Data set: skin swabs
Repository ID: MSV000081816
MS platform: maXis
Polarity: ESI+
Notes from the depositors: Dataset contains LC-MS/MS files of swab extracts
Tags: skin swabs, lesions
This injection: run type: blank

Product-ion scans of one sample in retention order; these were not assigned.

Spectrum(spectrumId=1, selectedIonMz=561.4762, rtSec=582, peak_list={106.0348: 26.1, 115.0896: 31.8, 165.1303: 22.6, 214.0554: 21.4, 228.1181: 19.2, 235.2365: 25.2, 260.0394: 17.0, 260.0977: 17.9, 271.1434: 23.3, 301.0576: 17.9, 307.0074: 22.6, 309.2795: 20.7, 341.8963: 23.9, 351.7377: 17.0, 426.7510: 12.3, 441.5218: 6.9, 477.3987: 13.5, 518.4094: 9.1, 522.7687: 19.2, 539.7593: 5.7, 541.0286: 17.6, 541.8644: 20.4, 559.4232: 13.2, 559.4639: 12.9, 559.5193: 100.0})

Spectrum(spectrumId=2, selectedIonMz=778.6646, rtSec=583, peak_list={171.1060: 5.8, 176.1392: 7.4, 184.0708: 9.0, 242.0841: 7.1, 255.2367: 19.9, 283.2613: 90.9, 284.2680: 28.1, 291.2293: 8.2, 297.1974: 6.8, 298.0753: 10.5, 311.2906: 11.5, 312.3018: 11.0, 325.2111: 14.7, 327.2861: 6.9, 355.0620: 11.2, 384.2982: 6.7, 418.1172: 8.0, 428.0133: 7.0, 505.3481: 9.9, 550.5171: 8.8, 566.5386: 6.5, 582.9498: 6.3, 617.5140: 7.5, 635.5051: 7.4, 694.0057: 6.2, 712.5204: 10.6, 718.5869: 7.5, 778.6702: 100.0})

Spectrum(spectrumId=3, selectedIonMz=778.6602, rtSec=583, peak_list={89.0564: 7.4, 139.1463: 6.7, 255.2244: 6.9, 271.0319: 4.7, 283.2651: 100.0, 284.2593: 21.3, 285.0183: 8.4, 286.1722: 4.3, 287.0082: 4.5, 289.9292: 4.5, 298.0798: 3.9, 311.2971: 10.4, 311.9003: 5.4, 327.2904: 8.4, 410.0121: 4.1, 447.1077: 4.7, 467.3562: 5.4, 501.0840: 3.8, 554.3658: 4.0, 571.4942: 4.0, 617.5211: 4.3, 665.5279: 4.8, 691.4740: 5.6, 693.9726: 3.8, 695.6005: 5.1, 698.4728: 4.4, 746.5437: 5.0, 757.0148: 4.3})

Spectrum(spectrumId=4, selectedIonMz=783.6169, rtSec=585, peak_list={155.1078: 19.1, 157.1213: 28.1, 159.1388: 37.5, 175.1279: 24.8, 193.0961: 19.1, 199.1669: 29.1, 265.1927: 29.8, 283.2549: 70.2, 284.2673: 23.7, 285.2713: 29.1, 313.2761: 22.1, 323.9580: 27.7, 371.0895: 26.4, 505.3359: 18.4, 505.5276: 19.4, 560.5148: 18.4, 597.3224: 20.7, 696.4444: 27.1, 700.2737: 20.7, 721.5502: 20.7, 723.4917: 27.4, 779.1333: 18.4, 780.5231: 19.7, 780.5664: 22.7, 780.6832: 100.0, 781.2088: 40.1, 781.5965: 41.5, 781.6675: 33.4})

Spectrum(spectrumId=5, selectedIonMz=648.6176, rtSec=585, peak_list={98.9847: 100.0, 125.1353: 40.9, 171.8678: 70.9, 180.9543: 92.9, 233.2290: 65.4, 240.0203: 53.6, 263.2400: 77.9, 264.2744: 37.8, 276.2631: 61.4, 280.2642: 88.2, 298.2789: 46.5, 377.2517: 51.2, 394.4143: 39.4, 396.3860: 51.2, 478.2884: 65.4, 519.2542: 37.0, 541.9023: 43.3, 587.3080: 35.4, 587.5549: 52.8, 606.2932: 36.2, 611.4789: 42.5, 614.0266: 47.3, 631.1291: 46.5, 632.6160: 34.7, 633.6155: 40.9, 640.4628: 36.2, 640.9868: 40.9, 645.5420: 49.6})

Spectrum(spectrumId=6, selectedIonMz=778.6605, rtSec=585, peak_list={177.1127: 6.6, 197.2170: 9.6, 225.0372: 5.9, 232.8551: 6.8, 256.2337: 10.1, 264.0546: 10.0, 269.2267: 10.4, 283.2626: 100.0, 284.2659: 26.1, 285.2568: 8.5, 297.2699: 6.0, 311.2950: 10.0, 313.2305: 7.5, 345.9294: 6.9, 372.0937: 6.3, 373.0861: 7.7, 381.0523: 6.6, 400.9403: 7.3, 445.1082: 6.0, 447.2903: 8.3, 561.9800: 8.4, 608.3952: 7.5, 693.1451: 7.0, 693.9858: 18.0, 729.3525: 6.3, 735.4728: 7.2, 775.4332: 8.3, 775.6334: 5.9})

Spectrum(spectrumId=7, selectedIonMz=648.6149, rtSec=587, peak_list={117.0860: 8.8, 188.9956: 8.7, 209.1847: 7.5, 229.1319: 8.8, 252.2771: 10.1, 254.2474: 19.6, 263.2431: 17.1, 266.2527: 15.3, 277.2131: 7.8, 280.2684: 18.7, 281.2718: 23.0, 291.2174: 7.4, 298.2776: 9.9, 299.2767: 7.9, 310.0463: 8.6, 333.3508: 8.7, 345.1534: 7.4, 368.3933: 8.0, 410.4033: 11.3, 413.4537: 6.5, 433.2634: 9.2, 487.3224: 6.8, 568.0665: 8.2, 585.4153: 6.5, 604.5602: 7.1, 611.5535: 7.2, 630.6117: 17.0, 648.6237: 100.0})

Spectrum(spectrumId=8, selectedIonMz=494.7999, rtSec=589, peak_list={210.8131: 15.9, 216.7906: 11.0, 228.1197: 21.1, 252.0583: 13.4, 263.8877: 13.4, 272.8175: 15.5, 273.7993: 16.4, 274.7949: 26.3, 286.0885: 12.5, 289.7878: 11.7, 318.7944: 45.3, 319.8135: 13.5, 330.8405: 12.5, 334.8112: 12.1, 336.8031: 20.8, 337.7991: 11.4, 363.7885: 17.5, 381.8002: 24.5, 408.7845: 21.1, 414.7336: 12.3, 429.8281: 12.6, 447.3882: 13.7, 449.8142: 12.6, 453.7761: 18.2, 471.7998: 21.5, 477.2814: 13.2, 477.4659: 12.5, 489.8086: 100.0})

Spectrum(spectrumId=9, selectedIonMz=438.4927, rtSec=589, peak_list={87.1079: 5.8, 166.9948: 7.3, 186.2170: 7.8, 271.3149: 5.1, 273.0540: 6.0, 286.9606: 7.8, 298.3447: 11.5, 300.0590: 6.5, 352.0246: 5.2, 393.1665: 9.6, 395.8832: 8.5, 398.2284: 5.3, 398.8929: 3.4, 416.0031: 7.2, 418.2514: 8.0, 422.3592: 6.2, 423.3690: 4.7, 438.4960: 100.0})

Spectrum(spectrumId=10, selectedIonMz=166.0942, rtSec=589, peak_list={124.0888: 18.9, 125.0803: 15.9, 125.1104: 16.4, 139.0697: 16.6, 149.0572: 2.4, 149.0879: 14.0, 166.0952: 100.0})

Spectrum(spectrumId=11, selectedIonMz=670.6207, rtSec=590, peak_list={118.0837: 30.5, 147.9440: 31.3, 180.8735: 27.5, 240.2774: 22.8, 254.2448: 52.8, 265.2580: 33.1, 266.1191: 29.2, 268.2642: 100.0, 269.2618: 27.9, 277.8392: 24.5, 286.2679: 46.4, 351.0025: 25.8, 355.0710: 22.3, 371.2313: 27.0, 396.8367: 29.6, 399.1835: 32.2, 455.4382: 27.5, 524.1841: 27.5, 536.7973: 44.7, 587.5823: 31.3, 604.5875: 28.3, 609.2897: 25.8, 649.6202: 48.5, 652.6296: 96.6, 653.6181: 44.7, 653.6492: 49.4, 666.4990: 35.2, 667.5587: 55.0})

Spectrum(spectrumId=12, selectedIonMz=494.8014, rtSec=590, peak_list={145.9547: 13.7, 149.1358: 16.2, 215.7950: 17.8, 216.8420: 15.3, 218.8553: 18.5, 246.8055: 13.7, 267.1523: 19.4, 273.8069: 20.8, 274.8011: 35.6, 308.8089: 14.1, 309.7954: 19.7, 318.7897: 42.6, 319.7988: 15.5, 322.9840: 13.9, 354.8220: 23.4, 363.7993: 22.4, 414.9751: 15.5, 426.7963: 20.1, 427.9634: 19.7, 442.8099: 19.0, 452.7568: 21.1, 453.7901: 39.1, 465.7825: 38.2, 471.8273: 19.9, 488.8118: 18.8, 489.8024: 100.0, 490.7970: 15.1, 490.8293: 16.0})

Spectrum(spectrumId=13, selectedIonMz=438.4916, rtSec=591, peak_list={190.8981: 100.0, 211.9832: 67.9, 226.1047: 74.5, 237.9731: 17.9, 238.0079: 58.5, 249.0223: 68.8, 285.0715: 84.9, 321.0835: 34.9, 340.3162: 43.4, 370.9915: 42.4, 397.1811: 77.3, 399.1742: 53.8, 436.3546: 51.9, 436.3896: 56.6, 436.9603: 26.4})

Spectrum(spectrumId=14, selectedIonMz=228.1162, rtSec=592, peak_list={80.9439: 2.9, 90.9730: 2.4, 131.9623: 11.0, 145.9582: 14.8, 161.9681: 16.0, 184.2069: 9.0, 228.1188: 100.0})

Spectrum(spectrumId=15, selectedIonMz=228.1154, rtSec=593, peak_list={129.9686: 40.1, 149.9649: 100.0, 184.0904: 27.2, 200.9763: 39.5, 211.1236: 100.0, 211.1666: 38.9})

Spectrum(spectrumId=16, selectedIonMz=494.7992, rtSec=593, peak_list={172.8680: 20.6, 215.1990: 19.0, 246.0855: 15.5, 272.8561: 17.1, 274.8014: 100.0, 275.8066: 17.4, 284.8074: 16.5, 307.8684: 23.9, 316.7893: 24.2, 318.7885: 29.3, 363.7853: 15.8, 364.7903: 17.7, 381.7976: 20.6, 399.8143: 25.8, 408.7794: 20.0, 412.0052: 25.5, 425.8243: 19.7, 427.7910: 19.4, 436.3609: 15.5, 437.2297: 22.3, 438.8099: 18.1, 453.7708: 35.2, 454.7821: 18.7, 465.7817: 72.3, 471.7817: 63.2, 475.3912: 20.3, 489.8051: 86.1, 493.2393: 23.9})

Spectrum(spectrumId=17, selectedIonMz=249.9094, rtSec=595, peak_list={90.9760: 59.2, 91.9755: 26.1, 124.1583: 4.8, 125.0779: 28.0, 165.1088: 31.8, 203.9123: 36.0, 205.9062: 35.7, 205.9372: 29.0, 207.1296: 14.6, 221.9190: 100.0, 228.0054: 7.6})

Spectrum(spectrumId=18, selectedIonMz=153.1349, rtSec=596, peak_list={111.0894: 1.1, 112.1205: 2.5, 153.1385: 100.0})

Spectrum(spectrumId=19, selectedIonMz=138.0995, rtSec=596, peak_list={97.0743: 5.3, 138.1016: 100.0})

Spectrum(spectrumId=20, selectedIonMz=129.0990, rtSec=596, peak_list={127.9744: 11.0, 128.0861: 24.4, 128.9521: 8.7, 129.1018: 100.0, 129.1637: 10.3})

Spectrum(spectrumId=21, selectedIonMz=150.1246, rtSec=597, peak_list={90.9730: 7.4, 105.0686: 12.0, 110.0604: 7.8, 134.0691: 8.2, 150.1243: 100.0})

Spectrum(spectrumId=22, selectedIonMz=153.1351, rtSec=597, peak_list={95.0580: 2.3, 96.0746: 3.0, 110.0960: 4.3, 111.0552: 2.8, 112.0866: 5.8, 124.0859: 2.3, 125.9591: 1.2, 136.0723: 1.6, 153.1375: 100.0})

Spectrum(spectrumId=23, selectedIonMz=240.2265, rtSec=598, peak_list={80.9459: 6.0, 90.9723: 13.5, 91.9791: 5.2, 97.0984: 6.2, 111.1118: 6.5, 114.0903: 4.7, 124.1154: 4.1, 126.1358: 3.9, 137.9612: 4.1, 173.9780: 4.1, 178.9922: 2.7, 181.1987: 4.7, 198.2215: 20.5, 199.1019: 4.3, 226.1333: 5.1, 234.8608: 3.2, 240.2302: 100.0})

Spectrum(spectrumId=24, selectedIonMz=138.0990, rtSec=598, peak_list={98.0605: 8.1, 98.9600: 7.0, 116.9717: 60.3, 126.9681: 8.1, 138.1017: 100.0})

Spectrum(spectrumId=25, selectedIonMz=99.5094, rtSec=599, peak_list={78.9989: 28.7, 80.9940: 9.6, 83.9945: 17.9, 84.9896: 10.9, 85.9322: 10.4, 87.0043: 35.7, 88.0026: 67.6, 88.9993: 37.5, 91.0051: 10.2, 91.9876: 7.0, 92.0023: 7.8, 97.0079: 100.0, 98.0031: 11.2})

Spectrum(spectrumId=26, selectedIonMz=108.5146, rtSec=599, peak_list={81.9384: 43.7, 86.0027: 54.9, 87.0023: 97.9, 95.9400: 19.7, 97.9493: 27.5, 98.0152: 100.0, 99.0129: 33.8})

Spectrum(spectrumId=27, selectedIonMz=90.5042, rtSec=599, peak_list={77.9988: 13.7, 78.9979: 25.3, 83.9930: 2.7, 87.0035: 75.0, 88.0039: 100.0, 89.0018: 27.0})

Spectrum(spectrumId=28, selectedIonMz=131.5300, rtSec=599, peak_list={89.9600: 27.1, 90.9011: 11.6, 91.0099: 33.7, 98.9598: 16.2, 100.0133: 6.9, 100.9547: 28.1, 108.0228: 22.8, 109.0185: 37.6, 111.0188: 100.0, 111.0420: 37.6, 111.1386: 10.9, 112.0177: 63.0, 113.9628: 45.2, 116.9692: 19.1, 117.9599: 24.8, 119.0157: 41.6, 120.0287: 39.3, 120.9656: 60.1, 120.9877: 13.5, 121.9640: 59.1, 124.9668: 16.5, 126.9676: 89.5, 128.9589: 34.6})

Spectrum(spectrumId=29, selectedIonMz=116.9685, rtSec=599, peak_list={74.9370: 100.0, 89.9351: 26.9, 92.9489: 28.9, 94.9441: 34.9, 95.9507: 42.6, 105.9461: 21.3, 108.9589: 48.6, 109.1096: 24.5, 111.9696: 33.3, 113.9519: 31.3})

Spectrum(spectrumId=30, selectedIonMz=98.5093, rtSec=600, peak_list={82.9958: 25.1, 87.0024: 100.0, 88.0044: 52.2, 92.9532: 25.6, 96.0109: 59.5})

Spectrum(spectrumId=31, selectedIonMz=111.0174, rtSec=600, peak_list={77.9929: 4.9, 78.9967: 8.8, 79.9945: 9.4, 81.9367: 5.8, 82.9951: 17.3, 87.0034: 80.1, 88.0032: 31.7, 88.0228: 4.4, 90.0064: 24.0, 91.0100: 6.0, 96.0105: 19.2, 97.0071: 9.1, 98.9613: 6.0, 99.0121: 82.9, 100.0106: 34.0, 101.0100: 6.1, 106.0146: 8.5, 108.9640: 4.8, 109.0167: 13.6, 111.0195: 100.0})

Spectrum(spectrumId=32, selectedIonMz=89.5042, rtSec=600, peak_list={82.9934: 18.6, 83.0602: 13.3, 87.0026: 100.0})

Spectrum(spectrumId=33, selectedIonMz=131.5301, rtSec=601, peak_list={86.0985: 25.1, 88.0169: 26.0, 89.9695: 18.6, 90.9032: 29.5, 97.0160: 26.3, 97.9701: 8.2, 100.0132: 18.4, 108.9615: 18.9, 110.0438: 10.2, 110.1172: 6.0, 111.0184: 92.6, 113.9639: 100.0, 118.9707: 17.4, 119.0130: 30.0, 121.9676: 16.4, 126.9725: 22.8})
